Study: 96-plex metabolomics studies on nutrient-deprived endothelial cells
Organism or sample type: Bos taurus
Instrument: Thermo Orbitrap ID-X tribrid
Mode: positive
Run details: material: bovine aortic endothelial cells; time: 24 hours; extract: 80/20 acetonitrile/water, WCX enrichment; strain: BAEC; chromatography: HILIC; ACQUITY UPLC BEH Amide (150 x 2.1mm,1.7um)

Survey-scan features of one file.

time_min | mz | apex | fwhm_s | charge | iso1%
18.92 | 247.261 | 1.5e6 | 10 | - | -
18.92 | 247.263 | 1.3e6 | 10 | - | -
18.92 | 248.264 | 1.2e6 | 10 | 1 | 10
19.01 | 257.323 | 1.2e6 | 7 | - | -
19.15 | 258.348 | 2.4e6 | 6 | 1 | 11
19.15 | 256.317 | 1.1e6 | 8 | - | -
19.17 | 260.353 | 2.0e7 | 8 | 1 | 14
19.17 | 260.342 | 1.9e7 | 9 | 1 | 2
19.17 | 261.345 | 2.1e6 | 9 | - | -
19.17 | 259.336 | 1.6e6 | 6 | - | -
19.17 | 259.348 | 1.5e6 | 9 | - | -
19.18 | 258.324 | 5.1e6 | 9 | 1 | 2
19.20 | 259.336 | 1.4e6 | 3 | - | -
19.22 | 250.274 | 3.7e6 | 7 | 1 | 8
19.22 | 250.282 | 1.3e6 | 5 | - | -
19.24 | 249.276 | 1.2e6 | 6 | 1 | 13
19.24 | 251.258 | 1.1e6 | 2 | - | -
19.25 | 261.357 | 1.6e6 | 4 | - | -
19.27 | 247.339 | 3.5e6 | 3 | 1 | 15
19.29 | 247.339 | 3.4e6 | 6 | 1 | 15
19.31 | 251.279 | 1.2e6 | 6 | 1 | 15
19.41 | 250.193 | 2.6e6 | 3 | - | -
19.41 | 252.191 | 2.1e6 | 5 | 1 | 4
19.41 | 251.191 | 1.6e6 | 3 | - | -
19.41 | 252.215 | 2.3e6 | 7 | - | -
19.41 | 252.210 | 1.4e6 | 7 | - | -
19.43 | 251.257 | 6.2e6 | 8 | 1 | 11
19.43 | 252.224 | 2.6e6 | 2 | - | -
19.43 | 251.209 | 2.4e6 | 6 | - | -
19.43 | 255.243 | 2.1e6 | 6 | - | -
19.43 | 251.212 | 2.0e6 | 6 | - | -
19.43 | 250.209 | 1.8e6 | 8 | - | -
19.43 | 253.206 | 1.7e6 | 6 | - | -
19.43 | 252.201 | 1.6e6 | 7 | - | -
19.43 | 255.221 | 1.2e6 | 6 | - | -
19.43 | 254.222 | 1.1e6 | 6 | - | -
19.43 | 254.225 | 2.6e6 | 7 | - | -
19.43 | 253.203 | 2.2e6 | 6 | - | -
19.43 | 256.222 | 2.2e6 | 7 | 1 | 7
19.43 | 252.218 | 2.1e6 | 5 | - | -
